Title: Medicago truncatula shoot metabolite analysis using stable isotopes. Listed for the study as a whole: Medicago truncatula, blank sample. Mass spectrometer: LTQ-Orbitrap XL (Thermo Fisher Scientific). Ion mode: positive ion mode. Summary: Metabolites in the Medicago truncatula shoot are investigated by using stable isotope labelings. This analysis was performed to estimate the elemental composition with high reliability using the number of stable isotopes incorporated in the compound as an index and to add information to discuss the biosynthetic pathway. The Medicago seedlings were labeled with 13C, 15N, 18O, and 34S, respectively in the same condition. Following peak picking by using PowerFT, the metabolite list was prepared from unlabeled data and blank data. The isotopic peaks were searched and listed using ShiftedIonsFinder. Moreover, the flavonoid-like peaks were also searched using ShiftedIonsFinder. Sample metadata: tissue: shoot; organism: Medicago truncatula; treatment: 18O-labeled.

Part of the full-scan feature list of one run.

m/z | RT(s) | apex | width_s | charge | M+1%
757.526 | 2702 | 2.8e5 | 53 | 1 | 54
528.411 | 2702 | 1.6e5 | 11 | 1 | 25
568.458 | 2707 | 3.8e5 | 10 | 1 | 33
607.439 | 2707 | 1.3e5 | 94 | - | -
484.385 | 2711 | 1.6e5 | 12 | 1 | 24
609.443 | 2713 | 1.1e5 | 89 | - | -
786.493 | 2714 | 5.7e5 | 35 | 1 | 44
295.227 | 2718 | 3.5e5 | 11 | 1 | 20
235.169 | 2718 | 1.5e5 | 11 | 1 | 15
440.359 | 2720 | 1.4e5 | 12 | 1 | 20
296.259 | 2721 | 1.2e5 | 25 | 1 | 21
365.269 | 2721 | 9.5e4 | 12 | 1 | 21
714.552 | 2725 | 2.5e5 | 62 | 1 | 47
717.560 | 2727 | 3.7e5 | 64 | 1 | 32
396.332 | 2729 | 1.4e5 | 13 | 1 | 18
690.508 | 2734 | 1.1e5 | 294 | - | -
697.481 | 2736 | 2.4e5 | 390 | - | -
834.540 | 2738 | 2.3e5 | 253 | 1 | 27
780.554 | 2738 | 1.4e5 | 180 | - | -
839.496 | 2743 | 1.3e5 | 260 | - | -
673.481 | 2745 | 3.5e5 | 343 | 1 | 40
316.285 | 2745 | 2.1e5 | 12 | 1 | 18
766.560 | 2745 | 1.0e5 | 390 | - | -
817.514 | 2753 | 2.7e5 | 295 | - | -
329.236 | 2759 | 1.5e5 | 13 | 1 | 27
843.487 | 2761 | 4.8e5 | 18 | 1 | 50
838.532 | 2761 | 2.5e5 | 18 | 1 | 43
803.495 | 2761 | 1.3e5 | 15 | 1 | 46
489.275 | 2772 | 1.4e5 | 60 | 2 | 42
106.069 | 2774 | 3.2e5 | 23 | - | -
522.249 | 2774 | 1.1e5 | 11 | 1 | 29
702.471 | 2774 | 9.6e4 | 35 | - | -
939.595 | 2780 | 3.4e5 | 55 | - | -
759.532 | 2780 | 2.3e5 | 53 | 1 | 34
106.619 | 2780 | 1.7e5 | 69 | - | -
613.457 | 2780 | 1.2e5 | 26 | 1 | 34
956.563 | 2780 | 1.1e5 | 54 | 1 | 92
488.272 | 2781 | 5.1e5 | 62 | 2 | 53
761.590 | 2781 | 2.6e5 | 389 | - | -
106.180 | 2781 | 2.0e5 | 66 | - | -
